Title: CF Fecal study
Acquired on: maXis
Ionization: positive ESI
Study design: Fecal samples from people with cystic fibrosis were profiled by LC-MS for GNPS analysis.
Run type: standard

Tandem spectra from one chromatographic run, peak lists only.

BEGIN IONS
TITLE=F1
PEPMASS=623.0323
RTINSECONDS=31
292.9246 54
311.9510 42
333.9475 61
351.9625 68
353.9674 33
393.9687 100
413.9824 39
455.9936 38
475.9914 51
477.9911 33
478.9973 33
540.0081 94
558.0146 33
623.0299 88
END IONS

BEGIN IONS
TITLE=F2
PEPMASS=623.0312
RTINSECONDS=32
206.9705 16
289.9477 20
371.9764 16
391.9727 19
413.9741 25
415.9761 21
455.9912 18
475.9943 23
477.9901 35
540.0031 50
541.0306 18
558.0170 34
558.0658 22
623.0311 100
END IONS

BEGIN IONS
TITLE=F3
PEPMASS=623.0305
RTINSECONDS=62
287.9442 25
290.9285 24
329.9585 21
331.9554 36
349.9668 28
391.9798 21
393.9658 54
413.9749 43
455.9868 35
475.9973 29
477.9924 45
540.0080 89
558.0191 54
623.0291 100
END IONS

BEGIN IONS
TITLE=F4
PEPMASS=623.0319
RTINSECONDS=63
247.9364 20
287.9456 21
311.9502 21
331.9512 53
333.9456 27
393.9741 49
415.9782 20
455.9871 40
457.9846 19
475.9897 28
477.9892 28
540.0046 69
558.0198 42
623.0317 100
END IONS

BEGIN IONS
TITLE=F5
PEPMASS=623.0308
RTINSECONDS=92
125.9950 24
331.9526 27
351.9627 25
393.9687 28
413.9791 23
415.9746 24
455.9843 34
475.9915 44
477.9866 33
540.0059 100
541.0029 28
558.0158 32
558.0938 22
623.0295 70
END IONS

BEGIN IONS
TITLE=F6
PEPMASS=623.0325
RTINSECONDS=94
248.9212 15
269.9344 16
289.9398 13
290.9254 13
331.9566 15
393.9727 29
413.9775 20
415.9727 36
455.9899 34
475.9909 37
477.9869 29
540.0067 68
558.0190 39
623.0314 100
END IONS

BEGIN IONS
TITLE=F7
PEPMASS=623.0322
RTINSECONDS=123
229.9861 18
247.9364 21
248.9769 21
267.9402 21
289.9438 22
351.9597 31
393.9706 38
395.9717 18
455.9871 27
475.9940 38
477.9926 37
540.0073 100
558.0156 41
623.0302 70
END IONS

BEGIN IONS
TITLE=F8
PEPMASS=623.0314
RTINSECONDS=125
289.9442 18
331.9553 24
353.9532 21
371.9624 22
391.9693 20
393.9699 46
395.9647 22
413.9812 34
415.9716 28
455.9819 27
477.9922 62
540.0028 99
558.0175 22
623.0303 100
END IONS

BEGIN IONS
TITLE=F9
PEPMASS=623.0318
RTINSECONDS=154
245.9339 46
248.9213 32
269.9404 34
274.9286 31
287.9466 36
289.9417 32
290.9258 34
393.9720 74
455.9810 47
475.9920 60
477.9903 39
496.0026 35
540.0062 100
623.0309 92
END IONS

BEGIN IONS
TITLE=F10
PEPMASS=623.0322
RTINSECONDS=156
186.9603 22
289.9460 28
291.9347 23
391.9807 22
395.9608 33
413.9770 33
415.9725 23
455.9824 37
475.9925 26
477.9908 61
540.0069 100
541.0204 26
558.0145 26
623.0342 61
END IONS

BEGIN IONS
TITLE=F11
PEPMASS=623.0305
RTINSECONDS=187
247.9373 27
266.9271 25
290.9272 33
351.9577 36
373.9584 38
393.9715 65
413.9707 26
415.9658 61
455.9913 50
477.9880 34
478.9922 25
540.0059 88
558.0154 40
623.0312 100
END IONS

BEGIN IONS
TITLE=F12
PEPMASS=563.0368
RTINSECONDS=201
271.0327 6
293.0142 100
294.0148 16
295.0083 16
311.0236 10
363.0075 4
END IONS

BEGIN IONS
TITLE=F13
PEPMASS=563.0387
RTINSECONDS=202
108.0444 4
156.0106 6
271.0310 7
293.0141 100
294.0161 13
295.0109 10
344.9960 4
END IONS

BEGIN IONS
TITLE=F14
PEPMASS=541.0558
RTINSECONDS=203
108.0445 11
156.0116 67
157.0142 5
271.0322 100
272.0342 13
273.0294 9
END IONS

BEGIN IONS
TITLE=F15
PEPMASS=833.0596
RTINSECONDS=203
293.0138 100
294.0155 12
295.0089 10
311.0252 4
563.0369 16
END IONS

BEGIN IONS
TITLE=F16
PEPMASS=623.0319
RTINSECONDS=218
247.9266 27
307.0049 100
308.9989 57
335.2540 68
337.2711 90
351.9574 25
393.9719 26
413.9756 24
455.9975 23
475.9931 40
477.9898 58
540.0081 49
558.0079 29
623.0313 67
END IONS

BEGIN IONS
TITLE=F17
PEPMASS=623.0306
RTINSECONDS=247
269.9385 30
289.9530 31
291.9367 50
305.9640 34
331.9563 60
332.9367 22
393.9733 62
413.9742 44
455.9890 30
476.0033 28
477.9833 71
540.0048 100
558.0231 46
623.0255 95
END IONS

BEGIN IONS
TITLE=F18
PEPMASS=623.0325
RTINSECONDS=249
289.9407 48
351.9584 36
353.9499 26
371.9679 25
373.9668 30
393.9661 64
411.9746 24
413.9787 30
455.9842 42
475.9957 55
477.9865 49
540.0045 69
558.0175 62
623.0323 100
END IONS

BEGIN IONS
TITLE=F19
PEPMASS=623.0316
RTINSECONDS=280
269.9325 26
329.9615 39
331.9560 27
371.9652 26
393.9700 91
395.9637 31
415.9734 36
455.9863 29
457.9893 36
475.9905 53
477.9895 58
540.0046 100
541.0105 29
623.0339 79
END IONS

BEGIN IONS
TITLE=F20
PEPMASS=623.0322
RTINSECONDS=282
290.9309 34
331.9539 29
349.9612 41
353.9533 33
393.9721 39
413.9770 42
415.9716 27
455.9842 69
457.9860 51
475.9937 100
477.9883 64
540.0031 83
558.0177 58
623.0316 93
END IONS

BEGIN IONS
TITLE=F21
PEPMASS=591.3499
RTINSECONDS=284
117.0683 5
191.0862 4
205.0981 5
233.1318 19
278.1903 100
279.1919 17
END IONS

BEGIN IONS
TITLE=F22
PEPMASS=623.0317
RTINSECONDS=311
331.9622 22
393.9709 65
413.9762 23
415.9710 57
455.9916 33
475.9891 48
477.9923 68
479.0128 29
540.0062 100
558.0182 38
623.0309 81
END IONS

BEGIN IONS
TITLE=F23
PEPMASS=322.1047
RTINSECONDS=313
321.1480 10
322.1043 100
END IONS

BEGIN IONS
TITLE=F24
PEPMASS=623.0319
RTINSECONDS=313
289.9420 23
322.1042 100
323.1072 31
351.9579 25
353.9501 22
393.9712 17
413.9698 17
415.9716 13
455.9930 17
475.9846 13
477.9859 24
540.0087 24
558.0151 19
623.0349 62
END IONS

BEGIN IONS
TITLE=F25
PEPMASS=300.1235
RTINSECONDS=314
184.1131 8
212.1076 16
268.0970 100
269.1003 21
286.1093 8
300.1245 6
END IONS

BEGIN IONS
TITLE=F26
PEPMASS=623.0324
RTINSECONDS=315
247.9329 18
289.9484 17
309.9466 18
322.1055 100
323.1100 20
331.9564 27
393.9732 18
413.9797 16
415.9768 28
475.9883 18
478.0017 20
540.0057 59
558.0184 42
623.0353 70
END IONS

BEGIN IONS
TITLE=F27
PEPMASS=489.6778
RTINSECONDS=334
268.0969 22
269.1000 6
305.0821 4
314.0865 16
319.0965 13
328.1027 34
329.1033 3
333.1118 20
334.1070 2
342.1183 35
343.1190 4
370.0962 3
388.1092 3
489.6792 100
END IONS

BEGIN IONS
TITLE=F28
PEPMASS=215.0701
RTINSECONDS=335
184.1112 57
195.0591 31
204.0627 100
212.1084 44
213.0738 22
215.0688 98
END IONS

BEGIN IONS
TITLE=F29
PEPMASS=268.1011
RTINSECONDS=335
156.0802 2
184.1129 51
185.1159 5
212.1076 30
213.1103 4
268.0980 100
END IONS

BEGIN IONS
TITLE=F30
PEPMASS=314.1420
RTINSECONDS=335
184.1132 32
185.1159 5
212.1089 52
213.1110 9
240.1026 5
268.1026 100
269.1022 91
270.1033 9
286.1080 21
314.1396 16
END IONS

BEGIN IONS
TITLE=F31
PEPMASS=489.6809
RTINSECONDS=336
268.0981 28
269.1017 4
305.0817 5
314.0866 16
319.0970 15
328.1024 37
329.1054 4
333.1124 22
334.1120 2
342.1185 38
343.1210 4
370.0966 3
388.1075 5
489.6799 100
END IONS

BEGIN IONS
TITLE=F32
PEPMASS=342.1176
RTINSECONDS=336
212.1054 4
268.0977 100
269.1032 9
277.0903 4
286.1085 11
294.0998 8
313.1315 5
314.0867 6
316.0876 6
333.1113 17
334.0993 7
335.1136 4
340.0978 5
342.1172 31
END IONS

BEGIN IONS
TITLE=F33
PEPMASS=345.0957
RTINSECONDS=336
184.1170 4
212.1074 9
240.1009 4
268.0969 100
269.1018 24
286.1068 13
314.1447 4
345.0943 20
END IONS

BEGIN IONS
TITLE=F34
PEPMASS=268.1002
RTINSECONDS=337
156.0814 3
184.1128 74
185.1145 7
212.1079 33
213.1098 6
268.0973 100
END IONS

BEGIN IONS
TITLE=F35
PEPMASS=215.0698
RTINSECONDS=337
184.1117 36
204.0658 53
204.1538 21
212.1122 47
215.0681 100
END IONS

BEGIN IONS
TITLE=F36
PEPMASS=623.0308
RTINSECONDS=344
287.9507 45
289.9449 68
331.9567 49
333.9537 39
352.9338 37
353.9499 41
393.9702 61
413.9725 36
475.9875 71
477.9865 93
478.9668 48
540.0065 97
558.0148 62
623.0270 100
END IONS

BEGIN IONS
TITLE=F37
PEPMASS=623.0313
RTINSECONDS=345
254.9253 25
290.9312 18
331.9507 51
349.9551 20
351.9622 32
353.9615 25
373.9606 18
393.9673 30
415.9750 21
475.9898 32
477.9894 23
540.0062 100
623.0295 56
END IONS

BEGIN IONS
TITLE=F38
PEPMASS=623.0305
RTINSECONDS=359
155.0106 61
186.9646 36
331.9543 48
371.9678 35
373.9678 47
393.9706 58
413.9720 44
415.9693 40
475.9894 67
477.9922 55
540.0072 87
541.0093 37
558.0137 33
623.0273 100
END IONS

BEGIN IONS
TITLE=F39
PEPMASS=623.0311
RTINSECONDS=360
125.9938 30
155.0112 68
211.0307 33
290.9240 32
291.9350 31
331.9520 48
373.9698 34
413.9783 49
415.9819 28
475.9988 30
477.9861 47
478.9764 30
540.0043 97
623.0256 100
END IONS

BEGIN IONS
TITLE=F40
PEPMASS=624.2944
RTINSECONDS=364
125.9953 7
155.0087 17
211.0387 8
234.9776 8
287.9467 7
289.9420 7
331.9492 13
393.9666 12
415.9701 7
455.9980 12
477.9870 9
540.0078 10
540.9957 8
622.0304 100
END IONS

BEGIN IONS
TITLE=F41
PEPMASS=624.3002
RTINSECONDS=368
155.0109 12
211.0356 13
291.9337 4
329.9522 4
331.9534 8
351.9608 5
371.9648 5
393.9697 5
477.9874 9
540.0018 12
558.0200 9
622.0273 100
622.1288 4
END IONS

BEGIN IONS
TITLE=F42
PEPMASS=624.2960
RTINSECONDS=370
98.9815 9
175.1326 7
211.0355 10
247.9281 8
287.9435 9
329.9622 7
331.9581 10
351.9577 11
455.9864 8
475.9949 8
477.9910 16
540.0024 14
558.0134 9
622.0298 100
END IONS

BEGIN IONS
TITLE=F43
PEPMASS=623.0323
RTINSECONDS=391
245.9402 23
246.9227 21
287.9522 31
290.9233 21
331.9546 30
349.9699 22
393.9694 20
455.9807 29
457.9855 22
475.9978 31
477.9912 62
540.0042 88
558.0175 31
623.0347 100
END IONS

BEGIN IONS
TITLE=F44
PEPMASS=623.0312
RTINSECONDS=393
234.9789 38
245.9417 48
247.9980 22
311.9477 25
393.9656 38
455.9831 31
475.9935 57
477.9948 49
494.0156 24
495.9887 24
540.0038 60
558.0242 77
621.4136 22
623.0354 100
END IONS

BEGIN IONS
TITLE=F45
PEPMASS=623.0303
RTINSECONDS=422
186.9648 33
287.9479 23
288.9320 28
289.9410 32
290.9264 21
352.9435 30
393.9700 43
413.9697 38
415.9702 34
457.9778 28
477.9841 41
540.0084 100
558.0133 24
623.0296 72
END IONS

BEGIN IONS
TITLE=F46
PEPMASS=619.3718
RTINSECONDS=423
274.9343 40
351.9572 36
373.9791 39
395.9678 61
413.9785 60
415.9732 60
455.9887 39
475.9908 47
477.9906 100
494.0085 40
540.0082 95
558.0066 74
END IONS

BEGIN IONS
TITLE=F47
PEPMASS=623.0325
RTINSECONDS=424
204.9736 20
274.9288 23
289.9427 28
333.9450 20
351.9746 26
393.9648 42
413.9759 44
415.9786 43
455.9912 29
475.9993 44
477.9875 38
540.0054 63
619.3658 25
623.0303 100
END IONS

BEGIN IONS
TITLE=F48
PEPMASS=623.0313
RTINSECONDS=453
289.9441 29
291.9378 31
329.9579 26
351.9612 29
393.9691 44
413.9700 27
415.9695 27
475.9891 36
477.9931 77
540.0067 94
541.0134 47
558.0132 28
606.8352 29
623.0313 100
END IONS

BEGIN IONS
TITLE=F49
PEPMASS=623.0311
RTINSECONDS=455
140.9996 27
290.9335 27
329.9676 29
331.9591 73
333.9495 31
393.9679 71
413.9732 50
415.9713 51
455.9855 54
475.9910 82
477.9952 62
540.0015 100
541.0177 33
623.0340 91
END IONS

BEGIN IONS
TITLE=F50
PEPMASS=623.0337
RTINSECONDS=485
289.9395 44
290.9305 35
351.9589 50
353.9579 43
393.9690 63
415.9758 62
455.9876 50
456.9868 48
476.0096 83
477.9877 62
540.0051 54
558.0051 46
623.0269 100
END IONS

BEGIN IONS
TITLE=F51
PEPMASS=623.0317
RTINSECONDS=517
125.9898 25
311.9503 22
331.9553 57
393.9688 36
415.9743 40
455.9891 36
477.9922 36
478.9828 31
540.0032 100
541.0084 20
558.0245 57
623.0398 82
END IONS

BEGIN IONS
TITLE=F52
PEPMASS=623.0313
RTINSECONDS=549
248.9087 36
287.9399 23
290.9966 24
351.9620 26
395.9737 25
413.9641 29
455.9863 26
475.9918 40
477.9899 60
540.0085 33
541.0124 32
558.0193 56
623.0337 100
END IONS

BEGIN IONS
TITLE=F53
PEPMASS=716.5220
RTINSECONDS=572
184.0701 9
242.2814 6
243.2886 8
282.2772 18
306.2792 100
307.2828 45
308.2863 8
310.3025 5
313.2713 5
324.2893 11
END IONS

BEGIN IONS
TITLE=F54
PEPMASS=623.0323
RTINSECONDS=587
125.9915 25
269.9394 35
332.9362 25
351.9565 40
413.9772 38
415.9684 26
456.0059 24
475.9921 31
477.9820 48
540.0084 100
541.0126 28
558.0181 48
623.0330 47
END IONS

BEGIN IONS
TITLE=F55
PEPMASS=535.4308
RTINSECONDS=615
252.2663 15
264.2678 100
265.2726 9
282.2781 13
473.4014 10
474.4088 7
495.3795 17
496.3988 7
502.4951 14
520.5108 42
521.5107 8
535.4260 7
END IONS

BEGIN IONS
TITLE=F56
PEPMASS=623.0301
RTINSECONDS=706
248.9165 55
264.2653 67
351.9497 66
393.9709 49
455.9892 84
477.9946 87
540.0084 66
558.0073 100
623.0342 95
END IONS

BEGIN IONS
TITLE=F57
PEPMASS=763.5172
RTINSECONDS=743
101.0711 100
102.0721 8
205.1189 4
244.1774 4
357.2792 11
358.2857 7
763.5140 13
END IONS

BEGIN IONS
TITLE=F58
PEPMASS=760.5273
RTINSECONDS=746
100.0880 6
101.0706 100
102.0719 10
157.1269 7
233.1750 6
339.2656 8
357.2774 33
358.2823 6
375.2872 13
663.4542 11
END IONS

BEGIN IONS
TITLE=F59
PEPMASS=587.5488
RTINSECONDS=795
585.3886 3
587.5489 100
END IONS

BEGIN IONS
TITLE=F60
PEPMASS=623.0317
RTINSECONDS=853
289.9424 36
311.9442 21
331.9561 25
333.9452 21
351.9688 23
393.9710 33
413.9788 60
415.9747 31
455.9805 29
475.9909 83
477.9879 31
540.0026 90
558.0186 48
623.0312 100
END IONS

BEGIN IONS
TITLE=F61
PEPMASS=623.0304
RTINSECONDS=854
289.9408 54
290.9252 23
329.9510 29
349.9566 35
351.9585 39
393.9757 54
395.9591 23
415.9702 45
475.9901 31
477.9906 62
540.0031 94
541.0016 47
558.0159 67
623.0328 100
END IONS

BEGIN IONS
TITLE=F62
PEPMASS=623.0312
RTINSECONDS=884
288.9360 23
289.9408 31
290.9216 34
311.9461 23
333.9548 29
351.9604 28
393.9687 39
455.9848 50
475.9925 39
477.9899 35
540.0029 63
541.0157 21
558.0203 57
623.0261 100
END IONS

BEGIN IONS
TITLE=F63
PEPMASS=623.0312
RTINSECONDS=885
269.9354 34
287.9463 31
290.9217 28
329.9557 33
332.0099 32
393.9728 56
411.9776 30
413.9748 86
475.9896 90
477.9931 56
540.0033 100
541.0140 36
559.0104 28
623.0308 84
END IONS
